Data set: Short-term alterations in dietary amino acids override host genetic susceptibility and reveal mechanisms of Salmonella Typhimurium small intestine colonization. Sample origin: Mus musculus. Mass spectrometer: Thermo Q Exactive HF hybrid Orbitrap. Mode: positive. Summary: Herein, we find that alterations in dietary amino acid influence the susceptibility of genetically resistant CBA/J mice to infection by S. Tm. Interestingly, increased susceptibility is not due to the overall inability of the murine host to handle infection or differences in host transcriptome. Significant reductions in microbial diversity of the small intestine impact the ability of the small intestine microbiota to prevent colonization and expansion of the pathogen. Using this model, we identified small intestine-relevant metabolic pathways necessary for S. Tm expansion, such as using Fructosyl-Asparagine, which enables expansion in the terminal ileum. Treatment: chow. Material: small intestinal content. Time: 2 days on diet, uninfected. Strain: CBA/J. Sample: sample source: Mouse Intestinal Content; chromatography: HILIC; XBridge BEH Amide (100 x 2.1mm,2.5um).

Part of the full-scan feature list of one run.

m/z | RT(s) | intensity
260.1604 | 422 | 3.6e5
771.3879 | 423 | 9.0e5
509.2759 | 424 | 3.5e6
286.1508 | 424 | 4.5e5
145.0972 | 424 | 1.5e6
228.0978 | 424 | 6.6e5
356.1199 | 424 | 9.6e5
303.0950 | 424 | 6.1e5
506.3337 | 425 | 1.6e6
581.2927 | 425 | 6.2e5
231.1339 | 425 | 5.4e5
246.1084 | 425 | 1.0e6
317.1818 | 425 | 8.1e5
507.3373 | 425 | 4.1e5
335.1382 | 425 | 4.0e5
339.1637 | 425 | 4.0e5
232.1292 | 426 | 1.7e6
534.8059 | 426 | 1.5e6
225.0982 | 426 | 1.1e6
375.1873 | 426 | 6.3e5
254.1108 | 426 | 4.9e5
264.1012 | 426 | 4.3e5
400.2189 | 426 | 4.3e5
442.2659 | 427 | 1.4e6
91.0586 | 427 | 6.1e5
464.2479 | 427 | 1.6e6
312.1110 | 427 | 1.0e6
704.3821 | 427 | 9.7e5
726.3641 | 427 | 7.3e5
206.1024 | 427 | 4.7e5
492.2386 | 427 | 4.4e5
132.0656 | 427 | 1.9e6
187.1078 | 427 | 9.7e5
230.1500 | 428 | 7.4e5
244.1405 | 428 | 2.1e6
472.3241 | 428 | 1.2e6
409.2056 | 428 | 6.1e5
315.1701 | 428 | 1.0e6
387.2235 | 428 | 9.5e5
128.0706 | 428 | 6.1e5
244.0928 | 428 | 6.0e5
202.0823 | 428 | 5.6e5
314.1709 | 428 | 4.1e5
146.0812 | 429 | 2.6e6
254.1137 | 429 | 5.6e5
357.2130 | 429 | 3.6e5
311.1236 | 429 | 8.2e5
212.1030 | 429 | 7.5e5
259.0053 | 429 | 4.5e5
851.4599 | 430 | 3.9e5
179.0485 | 430 | 3.6e5
342.1560 | 430 | 6.5e5
453.2342 | 430 | 4.4e5
851.7104 | 430 | 4.2e5
374.2033 | 430 | 2.3e6
219.1340 | 430 | 6.4e5
396.1853 | 431 | 1.0e6
373.2809 | 431 | 2.1e6
990.9848 | 431 | 8.9e5
271.1288 | 431 | 4.1e5
658.4245 | 432 | 8.6e5
110.0712 | 432 | 5.0e5
196.1082 | 432 | 4.2e5
621.3969 | 432 | 7.6e5
377.1454 | 433 | 4.2e5
397.1717 | 433 | 5.9e5
458.2607 | 433 | 4.1e5
288.1553 | 433 | 5.2e5
914.4826 | 434 | 3.8e5
401.2030 | 434 | 3.6e5
269.1133 | 434 | 3.9e5
217.1184 | 435 | 3.1e6
203.1139 | 435 | 1.0e6
348.1764 | 436 | 8.1e5
388.2189 | 436 | 4.2e5
426.1594 | 436 | 4.0e5
129.0658 | 436 | 4.0e5
563.3167 | 436 | 5.8e5
364.1614 | 436 | 5.4e5
425.1764 | 436 | 3.8e5
447.1585 | 436 | 3.7e5
188.0919 | 437 | 6.9e5
259.1289 | 437 | 5.5e5
320.1816 | 437 | 4.2e5
270.1448 | 437 | 4.0e5
437.2395 | 437 | 3.7e5
401.2871 | 438 | 5.3e5
587.8286 | 438 | 6.4e5
244.1293 | 439 | 9.8e5
161.0922 | 440 | 2.0e6
159.0766 | 440 | 9.7e5
266.1863 | 441 | 6.4e5
120.0655 | 441 | 1.8e6
769.3905 | 441 | 4.8e5
374.1194 | 441 | 4.6e5
347.1925 | 441 | 3.0e6
369.1744 | 441 | 1.1e6
492.3181 | 442 | 7.3e5
757.3877 | 442 | 4.1e5
275.1349 | 442 | 1.1e6
